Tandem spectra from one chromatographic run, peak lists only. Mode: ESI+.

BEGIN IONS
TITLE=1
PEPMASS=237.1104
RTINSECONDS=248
105.032 62
117.094 10
139.014 4
146.015 4
163.074 100
164.075 6
165.072 4
180.110 5
195.148 4
207.073 6
235.175 5
END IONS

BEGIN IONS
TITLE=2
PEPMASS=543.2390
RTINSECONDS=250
119.086 9
157.096 8
167.101 7
233.082 9
235.175 8
242.147 8
245.141 8
260.093 8
265.158 12
287.100 8
299.920 8
323.183 9
324.202 10
342.928 9
373.268 9
380.682 8
383.296 8
469.326 13
480.473 8
482.266 10
497.137 8
498.494 9
499.001 8
499.489 8
507.496 15
507.991 13
510.457 9
543.238 100
END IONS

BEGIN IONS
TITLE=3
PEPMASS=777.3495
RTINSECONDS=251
91.051 3
117.069 2
125.057 2
128.078 2
131.082 8
133.066 3
155.065 2
159.076 3
167.067 2
177.086 2
191.072 2
230.132 2
242.131 3
329.204 3
417.152 3
427.269 2
434.205 3
436.281 2
454.762 2
478.510 2
530.962 2
540.164 2
582.072 2
594.518 2
639.003 2
651.913 2
689.288 2
777.350 100
END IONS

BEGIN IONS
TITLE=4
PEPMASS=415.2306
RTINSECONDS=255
97.065 14
107.083 9
155.068 12
167.075 10
171.102 33
189.111 13
191.103 9
213.041 12
227.124 19
227.162 9
229.139 9
243.169 11
245.142 12
246.117 10
259.091 15
261.112 45
293.206 19
294.225 9
324.204 15
378.239 10
379.254 12
380.243 10
381.263 14
382.264 9
396.676 11
398.222 12
401.299 10
415.233 100
END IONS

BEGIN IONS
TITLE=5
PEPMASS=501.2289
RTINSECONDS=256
96.084 9
99.048 10
108.053 9
109.099 9
115.046 15
121.060 8
123.043 8
127.085 8
147.118 8
157.119 8
164.998 8
183.052 9
231.038 8
249.089 10
251.085 9
261.108 88
262.111 22
263.108 10
301.182 10
324.220 8
327.144 8
346.114 9
393.101 9
395.118 9
498.192 11
499.207 10
499.299 10
501.229 100
END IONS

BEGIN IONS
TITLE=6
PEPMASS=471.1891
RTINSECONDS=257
93.066 8
136.014 9
138.069 9
153.016 9
156.136 10
181.091 9
189.049 10
209.156 10
210.108 9
213.114 25
226.192 9
227.059 11
245.065 18
250.075 8
259.095 14
261.109 37
263.109 13
267.097 8
267.172 8
293.164 9
294.225 11
339.133 9
370.122 9
377.198 9
419.279 9
455.225 18
468.247 13
471.194 100
END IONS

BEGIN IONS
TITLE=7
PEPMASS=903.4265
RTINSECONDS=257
107.050 4
157.101 5
209.044 8
215.137 5
227.058 27
227.119 5
228.060 4
232.142 4
241.076 4
245.069 19
262.184 4
263.078 19
283.084 16
301.095 35
319.099 8
320.112 5
456.245 5
471.187 100
472.192 16
474.210 6
477.200 6
694.214 4
861.864 4
903.424 22
END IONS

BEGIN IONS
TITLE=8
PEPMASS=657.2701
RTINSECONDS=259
95.049 11
105.069 8
122.095 10
141.089 9
150.084 9
183.103 9
184.119 8
204.077 8
211.126 8
214.133 9
216.122 8
275.177 8
291.181 8
363.205 13
365.140 9
365.182 10
381.659 10
419.210 11
421.241 8
432.759 11
439.181 10
456.731 9
471.299 10
515.268 9
515.329 9
611.380 10
647.864 9
657.271 100
END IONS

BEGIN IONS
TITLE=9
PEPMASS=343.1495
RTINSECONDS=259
105.032 39
106.032 7
107.982 4
119.088 5
139.073 4
149.090 5
163.074 100
164.076 19
169.052 4
169.120 5
171.106 8
211.095 4
227.111 4
264.114 5
272.170 4
279.262 4
283.186 4
293.219 6
303.176 4
316.169 5
341.334 4
END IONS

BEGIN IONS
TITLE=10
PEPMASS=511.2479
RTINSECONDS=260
105.028 10
112.047 10
113.076 8
119.088 8
125.098 8
153.127 12
183.069 36
201.077 38
219.089 33
237.100 50
261.105 9
285.095 13
327.185 26
345.191 40
346.196 17
362.126 8
363.204 100
364.206 28
381.214 11
385.178 11
473.141 9
473.357 8
479.315 11
489.308 13
491.286 8
509.259 10
509.298 10
511.249 49
END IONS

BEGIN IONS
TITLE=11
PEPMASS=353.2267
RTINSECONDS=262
110.100 4
142.102 4
149.124 5
151.040 5
165.092 5
180.017 6
191.145 4
192.067 4
209.114 7
219.117 4
223.132 4
238.108 4
245.058 5
249.196 5
262.104 4
269.060 4
285.120 6
289.101 5
291.201 5
292.159 5
307.069 4
316.187 5
317.127 5
318.184 4
321.209 5
351.144 5
351.212 100
353.228 96
END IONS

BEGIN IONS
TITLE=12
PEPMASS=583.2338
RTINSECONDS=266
91.055 7
105.030 9
107.090 8
115.078 7
119.086 7
131.081 7
141.066 7
151.075 7
157.094 7
165.128 7
173.135 7
192.113 7
217.126 7
259.094 7
277.179 7
287.171 7
349.223 7
365.138 17
374.831 7
410.652 7
440.190 7
530.394 7
533.299 7
566.291 11
580.349 14
581.305 15
581.352 20
583.235 100
END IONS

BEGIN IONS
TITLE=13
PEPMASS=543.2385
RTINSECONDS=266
101.052 7
121.066 8
123.081 7
125.097 8
135.079 7
165.126 7
186.026 7
189.119 7
216.081 7
219.131 7
227.128 8
236.870 7
239.125 8
261.106 8
269.083 9
282.096 8
307.190 9
319.224 12
337.107 9
369.194 12
391.288 7
481.463 8
498.494 7
507.500 16
519.263 7
525.381 10
527.287 7
543.240 100
END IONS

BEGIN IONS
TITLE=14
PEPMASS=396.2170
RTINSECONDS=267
105.031 4
121.099 3
123.019 3
140.995 3
143.104 5
149.027 4
150.135 3
162.038 5
163.116 3
189.020 3
190.026 3
192.007 4
196.097 3
205.053 3
206.027 9
216.048 4
220.039 8
239.085 3
269.041 3
295.222 3
327.659 3
343.191 4
348.194 10
359.263 3
378.212 3
387.163 3
394.221 4
396.219 100
END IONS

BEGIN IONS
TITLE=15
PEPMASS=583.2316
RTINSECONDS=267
125.096 5
131.081 11
133.099 5
143.085 6
177.029 5
189.059 5
192.091 5
227.059 5
252.161 5
253.071 5
267.155 7
284.248 6
287.158 5
295.143 5
302.265 8
315.124 5
337.102 8
365.135 17
387.200 5
435.207 8
439.748 5
486.160 5
513.219 5
565.284 5
566.110 6
581.291 6
581.359 7
583.236 100
END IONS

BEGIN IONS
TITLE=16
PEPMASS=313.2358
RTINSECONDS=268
80.013 7
105.031 21
107.083 9
113.089 6
125.096 8
135.076 7
145.102 10
147.080 6
149.058 100
150.061 10
155.111 12
158.095 7
165.077 6
169.119 9
177.088 11
177.124 6
209.153 7
211.132 10
219.179 7
231.216 7
239.069 6
245.051 7
249.218 9
275.197 9
277.179 9
277.215 19
278.216 15
295.226 42
END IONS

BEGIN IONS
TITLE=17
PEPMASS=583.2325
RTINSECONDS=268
105.030 7
115.053 8
141.071 8
144.087 8
159.076 7
163.073 7
187.077 9
191.142 8
203.141 8
235.169 8
241.130 8
267.149 8
283.092 10
285.180 9
289.176 9
365.133 17
366.133 10
385.237 9
388.154 8
392.167 8
490.276 8
493.129 8
523.224 9
545.375 8
580.339 10
581.265 13
581.335 11
583.236 100
END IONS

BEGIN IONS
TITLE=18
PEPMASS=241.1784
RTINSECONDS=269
96.048 7
105.033 67
105.067 8
106.034 7
117.073 9
123.077 7
124.115 7
125.065 8
125.095 6
127.077 7
135.081 6
153.090 6
163.074 100
163.116 7
164.075 22
181.120 8
185.132 9
205.170 6
221.191 7
223.129 8
228.098 7
239.085 17
239.205 7
END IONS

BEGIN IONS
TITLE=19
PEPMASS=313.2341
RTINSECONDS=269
105.035 22
125.090 4
129.065 5
130.049 4
139.113 5
141.088 5
141.126 14
149.059 100
149.131 4
150.061 6
163.110 5
165.124 5
169.120 8
177.091 7
179.143 5
181.125 5
193.158 5
231.204 5
249.219 4
275.197 8
276.207 6
277.216 38
278.219 9
293.207 8
294.214 4
295.224 32
296.232 14
311.219 5
END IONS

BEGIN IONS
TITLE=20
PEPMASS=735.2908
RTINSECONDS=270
105.069 5
131.083 5
149.100 5
199.112 6
219.142 5
235.145 6
271.152 5
275.147 5
339.196 4
351.217 5
376.133 4
388.420 5
391.239 4
393.246 5
394.735 5
417.880 4
433.007 5
440.273 4
455.250 4
506.548 5
527.158 5
577.037 7
596.843 6
691.302 6
692.328 5
722.379 5
732.370 6
735.294 100
END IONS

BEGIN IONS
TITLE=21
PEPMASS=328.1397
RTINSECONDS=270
109.099 5
208.098 17
209.101 5
211.133 6
217.103 5
221.110 5
227.106 8
236.113 5
238.109 20
239.197 5
245.115 9
259.117 7
268.120 12
269.122 7
275.128 5
285.278 10
289.129 8
293.207 7
296.131 7
298.130 9
303.284 5
309.199 6
310.129 38
311.130 8
311.218 20
312.187 5
312.222 6
328.141 100
END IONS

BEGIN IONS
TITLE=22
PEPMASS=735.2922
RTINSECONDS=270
95.050 9
105.069 14
124.084 6
133.062 5
180.110 6
201.129 6
285.126 6
335.180 7
342.694 6
366.236 6
375.124 6
382.235 6
389.245 6
391.247 8
408.070 6
416.219 7
429.242 6
439.274 6
535.545 6
544.076 6
545.617 6
550.644 6
597.018 6
613.367 6
636.122 6
680.081 6
691.297 7
735.291 100
END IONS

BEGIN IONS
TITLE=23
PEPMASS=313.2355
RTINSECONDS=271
105.033 32
106.042 6
109.098 6
137.134 8
141.125 14
149.059 100
150.059 10
151.111 10
159.064 6
163.073 16
167.101 6
169.121 14
171.096 6
173.120 6
177.090 6
179.139 9
195.182 6
200.996 7
206.188 7
209.159 6
259.223 9
272.125 6
277.215 29
278.219 6
279.215 8
293.161 6
295.225 76
296.229 16
END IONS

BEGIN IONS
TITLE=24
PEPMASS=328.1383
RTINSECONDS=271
130.044 9
138.111 8
149.058 11
157.124 9
165.048 9
186.074 10
209.106 17
227.103 11
238.108 27
245.067 10
245.113 16
251.041 8
259.115 12
267.195 8
267.268 17
268.119 8
280.116 8
285.271 15
291.196 10
293.182 12
293.205 14
298.129 27
308.185 11
309.210 13
310.128 22
311.219 10
311.268 9
328.141 100
END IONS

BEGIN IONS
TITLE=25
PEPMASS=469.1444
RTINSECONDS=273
122.106 2
125.096 2
149.057 2
151.027 2
185.091 2
213.044 2
226.141 2
233.078 2
237.140 2
261.112 3
273.070 2
275.174 2
281.170 2
301.141 2
307.191 2
308.164 2
313.166 2
339.148 2
343.180 2
351.212 3
413.271 2
416.284 2
417.260 2
435.263 3
437.270 2
466.246 5
467.255 4
469.144 100
END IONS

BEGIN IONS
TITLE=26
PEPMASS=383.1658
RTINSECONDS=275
108.090 7
121.102 10
143.087 6
151.104 6
161.134 7
163.068 7
169.011 6
170.109 8
174.136 8
174.990 7
211.127 7
217.208 7
237.121 6
241.143 8
249.149 9
260.106 8
263.121 7
295.181 10
304.133 7
323.137 16
324.152 13
325.147 7
329.223 7
347.185 9
352.084 7
364.252 7
381.240 11
383.165 100
END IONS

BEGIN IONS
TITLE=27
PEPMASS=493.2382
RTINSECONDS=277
123.074 9
143.088 9
154.941 7
201.117 13
203.144 7
205.147 7
219.137 8
221.081 7
227.030 7
233.149 8
249.108 7
259.212 8
261.104 7
273.168 15
274.172 13
283.089 8
327.206 7
341.204 7
397.310 9
401.216 15
402.218 16
437.333 8
445.298 12
473.279 18
475.311 9
477.376 8
491.259 14
493.239 100
END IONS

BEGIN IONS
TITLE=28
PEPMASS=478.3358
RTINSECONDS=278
118.071 9
119.083 10
143.102 9
153.068 8
163.068 9
167.106 10
190.135 9
233.190 9
235.099 10
239.163 10
249.177 8
261.114 15
261.183 10
277.219 8
283.173 8
298.272 9
309.135 11
316.280 50
317.199 9
317.293 10
374.223 10
419.238 12
443.131 8
460.167 8
472.765 9
475.268 9
476.247 8
478.339 100
END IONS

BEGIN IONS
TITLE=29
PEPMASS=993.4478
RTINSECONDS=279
129.102 5
150.097 3
151.077 3
156.099 4
157.109 4
161.089 5
173.093 5
195.115 5
227.144 3
281.216 3
285.101 4
327.130 3
331.691 4
343.185 3
356.192 3
378.172 3
473.201 7
539.275 4
543.236 6
565.311 4
571.739 4
581.727 4
689.302 9
704.420 3
855.433 4
970.246 4
973.488 4
993.451 100
END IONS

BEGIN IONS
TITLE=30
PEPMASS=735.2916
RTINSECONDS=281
113.101 3
135.076 3
149.092 3
185.016 3
189.097 3
209.044 4
225.165 3
226.132 3
233.143 3
327.141 4
405.220 3
437.924 3
450.271 3
467.781 3
477.950 3
497.194 4
501.099 3
509.241 3
525.221 3
561.265 3
658.994 3
691.304 6
692.311 5
714.309 4
715.357 3
731.391 3
732.333 3
735.293 100
END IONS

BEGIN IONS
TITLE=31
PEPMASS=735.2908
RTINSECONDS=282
100.052 4
109.101 4
123.077 4
127.070 4
131.083 4
155.068 4
180.052 4
219.137 4
220.077 4
246.155 4
316.283 15
334.298 5
345.250 4
363.175 4
369.393 4
411.245 4
440.482 4
447.785 4
501.224 7
518.593 4
549.325 4
550.325 4
564.852 4
573.297 4
691.306 6
732.395 5
733.332 4
735.293 100
END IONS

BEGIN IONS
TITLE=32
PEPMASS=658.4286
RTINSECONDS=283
131.086 5
245.142 5
250.248 12
251.252 5
260.240 7
262.253 5
278.241 7
280.262 18
298.274 22
316.284 100
317.286 26
318.296 4
585.411 4
656.289 4
END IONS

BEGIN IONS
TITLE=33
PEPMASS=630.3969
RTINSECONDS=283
123.114 4
193.113 4
214.216 7
248.242 6
249.152 6
250.252 16
251.256 4
260.237 12
262.253 10
280.261 29
281.263 8
298.274 17
299.278 6
316.283 100
316.361 4
317.286 39
330.208 6
365.136 6
397.243 6
433.885 5
439.228 7
457.718 4
529.192 6
577.294 7
585.354 5
595.293 7
627.347 6
628.342 6
END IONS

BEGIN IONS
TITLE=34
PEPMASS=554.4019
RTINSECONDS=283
106.047 7
109.103 7
127.108 7
135.081 8
142.100 7
143.111 7
147.123 6
179.181 7
206.114 8
211.130 7
233.228 7
239.159 7
262.253 10
267.150 7
280.262 24
298.270 34
299.276 7
316.282 100
317.287 15
318.295 11
331.195 6
337.094 8
337.204 8
433.947 7
521.286 12
551.188 7
551.301 8
551.321 9
END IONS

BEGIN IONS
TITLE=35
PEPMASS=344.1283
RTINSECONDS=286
105.032 10
106.035 3
111.044 4
127.073 3
145.015 6
155.069 17
163.027 4
163.073 34
164.078 4
173.088 2
173.133 2
181.061 6
200.076 2
203.021 2
205.022 2
229.075 4
240.229 2
241.231 2
251.077 18
252.080 3
255.052 6
261.136 2
273.063 14
291.071 3
309.205 2
317.093 2
322.104 2
344.129 100
END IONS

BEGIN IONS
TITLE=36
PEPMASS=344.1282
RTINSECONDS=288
105.032 21
117.038 3
137.055 3
138.041 3
145.017 7
151.116 3
155.070 15
156.072 4
157.084 3
163.027 3
163.074 39
164.075 8
170.127 3
181.062 3
181.112 3
183.063 3
193.079 3
207.049 3
225.061 4
240.225 6
251.079 33
255.048 5
273.061 11
280.103 3
291.072 6
325.139 3
327.215 3
344.130 100
END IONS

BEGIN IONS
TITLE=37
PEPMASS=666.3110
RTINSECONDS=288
111.042 15
127.071 12
128.060 6
143.090 5
155.069 59
156.076 9
173.080 15
199.104 5
218.105 7
227.131 6
321.204 7
335.214 4
351.221 4
365.137 5
449.040 4
527.251 7
528.252 5
649.305 100
650.309 23
651.307 10
652.366 5
END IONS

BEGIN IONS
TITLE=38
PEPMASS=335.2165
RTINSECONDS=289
91.059 4
105.036 4
105.069 4
106.033 3
119.085 4
149.058 3
149.097 4
151.113 4
155.107 4
158.152 3
161.061 4
167.057 3
179.143 3
216.824 3
223.084 3
242.156 4
245.070 3
257.142 3
293.224 4
298.268 4
316.285 9
317.211 5
318.209 4
319.210 4
327.166 4
333.160 7
333.204 7
335.217 100
END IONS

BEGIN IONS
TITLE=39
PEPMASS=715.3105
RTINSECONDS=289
97.064 4
99.082 4
119.047 5
127.076 4
129.065 4
145.100 4
181.117 6
211.119 4
220.136 4
235.090 4
251.086 4
273.144 4
274.175 4
275.830 4
294.242 4
354.214 4
365.179 4
367.878 4
390.869 4
393.234 4
411.265 4
465.222 4
466.754 5
618.846 5
671.409 4
695.336 5
712.370 4
715.314 100
END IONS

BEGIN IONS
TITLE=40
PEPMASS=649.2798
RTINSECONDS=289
89.024 14
101.056 12
105.069 12
111.042 33
123.078 13
154.093 13
155.070 18
173.087 12
210.149 14
217.106 22
227.149 19
228.146 12
301.293 13
335.217 100
336.223 26
337.105 99
338.110 40
401.212 19
411.217 13
433.254 12
467.217 14
512.954 13
542.770 14
555.329 13
605.383 16
611.418 12
614.151 13
647.393 14
END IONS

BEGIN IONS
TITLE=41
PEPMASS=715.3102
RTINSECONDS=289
139.078 4
175.100 4
176.099 4
181.059 4
193.117 5
258.109 4
277.143 4
288.286 11
289.287 5
299.680 4
300.989 4
303.138 4
323.666 4
323.691 4
327.850 4
335.210 5
337.097 5
405.227 4
449.385 4
461.225 4
471.245 4
482.289 4
537.120 4
688.204 4
696.852 4
711.365 4
712.370 6
715.314 100
END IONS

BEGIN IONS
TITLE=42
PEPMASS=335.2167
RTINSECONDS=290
76.924 5
100.072 5
109.101 6
122.929 5
123.079 5
125.098 5
129.065 5
145.099 6
147.116 5
149.058 5
149.126 6
150.062 5
151.112 5
155.104 5
165.016 5
177.124 5
179.071 5
239.143 5
241.174 5
245.101 5
255.065 5
275.200 5
298.279 8
307.136 5
316.287 10
317.289 7
333.199 16
335.218 100
END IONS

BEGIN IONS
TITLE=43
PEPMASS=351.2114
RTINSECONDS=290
99.048 7
120.093 7
125.094 7
130.048 7
135.111 7
143.085 6
153.019 8
153.088 6
160.970 6
175.113 7
183.136 7
195.099 8
211.130 7
214.163 7
217.129 7
247.023 7
266.065 8
267.114 7
279.013 6
281.056 7
291.205 7
314.239 6
321.185 7
333.205 7
334.314 8
342.717 7
349.196 15
351.211 100
END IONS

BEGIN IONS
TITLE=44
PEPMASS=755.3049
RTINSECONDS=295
105.068 15
117.067 9
123.083 11
147.082 6
149.061 6
155.080 10
156.111 6
161.089 7
185.097 6
195.120 12
199.111 8
206.122 6
211.146 13
243.073 6
253.158 14
361.195 7
365.135 8
365.255 7
395.186 7
449.997 7
455.199 8
466.785 6
489.934 6
515.222 7
558.341 6
576.284 6
752.392 8
755.307 100
END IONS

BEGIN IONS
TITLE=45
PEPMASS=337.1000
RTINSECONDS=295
101.059 3
107.083 3
124.990 4
137.058 3
149.977 3
151.065 3
170.026 3
189.064 3
194.114 3
211.095 5
220.134 3
221.123 3
227.132 3
228.098 3
240.054 3
245.198 3
278.120 4
291.203 4
293.227 4
303.154 5
304.677 3
320.159 4
321.174 4
322.137 4
334.293 3
335.184 3
335.218 20
337.105 100
END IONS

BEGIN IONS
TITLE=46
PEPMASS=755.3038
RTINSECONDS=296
93.074 6
117.071 7
129.068 16
131.081 8
158.082 6
170.106 7
190.107 7
217.119 8
227.141 8
231.144 7
236.152 6
237.079 6
240.813 7
253.162 7
262.066 6
325.204 7
365.134 7
403.201 7
417.746 6
498.610 7
514.901 7
533.807 6
568.331 6
730.116 6
751.395 7
753.369 14
753.462 7
755.310 100
END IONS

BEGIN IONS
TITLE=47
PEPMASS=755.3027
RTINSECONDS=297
93.072 13
105.070 18
119.084 23
128.105 11
141.087 11
143.078 16
154.081 11
185.129 12
192.114 11
197.064 12
253.154 13
271.165 13
335.151 14
365.132 13
369.217 11
395.172 19
418.189 11
447.266 11
471.279 15
481.337 15
500.481 11
553.279 12
641.252 11
650.007 11
690.636 13
743.098 11
753.372 15
755.313 100
END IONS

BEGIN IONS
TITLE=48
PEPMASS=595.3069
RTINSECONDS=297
113.072 8
117.066 10
125.056 14
125.094 8
143.111 9
169.078 8
174.099 8
209.078 11
223.090 10
227.062 11
231.126 9
243.139 9
275.197 9
281.053 9
295.152 8
319.231 8
365.125 13
389.181 10
433.218 9
447.255 10
455.246 8
472.567 10
538.355 13
548.710 8
563.338 10
592.412 10
593.330 39
595.309 100
END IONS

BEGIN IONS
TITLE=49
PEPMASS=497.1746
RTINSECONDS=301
120.086 6
121.100 7
123.037 7
123.072 6
134.062 8
145.099 7
149.056 6
157.101 7
169.122 6
173.026 6
173.091 6
209.149 6
213.099 8
223.060 6
245.139 7
261.107 31
271.139 6
273.182 7
309.167 6
316.170 6
349.667 7
364.256 8
412.109 7
427.284 9
463.324 11
469.214 6
471.211 6
497.177 100
END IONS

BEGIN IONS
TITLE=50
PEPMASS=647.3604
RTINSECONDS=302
131.079 9
155.067 16
183.119 9
193.049 9
205.076 9
227.131 9
243.094 9
247.029 10
265.139 11
303.118 52
304.116 25
327.170 11
333.168 12
337.102 100
338.108 30
365.135 54
366.149 16
367.143 12
410.240 9
416.238 10
423.205 9
425.285 11
478.776 10
494.282 13
524.295 11
630.354 16
645.344 10
645.396 11
END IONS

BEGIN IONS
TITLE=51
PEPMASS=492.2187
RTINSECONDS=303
105.034 50
107.038 9
109.093 8
117.090 29
128.083 10
149.021 14
149.059 100
150.061 11
153.071 8
159.089 8
193.050 10
193.083 49
211.093 11
249.161 10
273.171 18
341.101 30
342.103 10
343.104 13
403.697 8
433.053 8
454.313 13
465.235 9
471.189 8
472.346 8
475.316 11
489.277 13
489.329 15
490.324 11
END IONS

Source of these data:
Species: Homo sapiens
Mass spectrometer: maXis
Material: skin swab
Title: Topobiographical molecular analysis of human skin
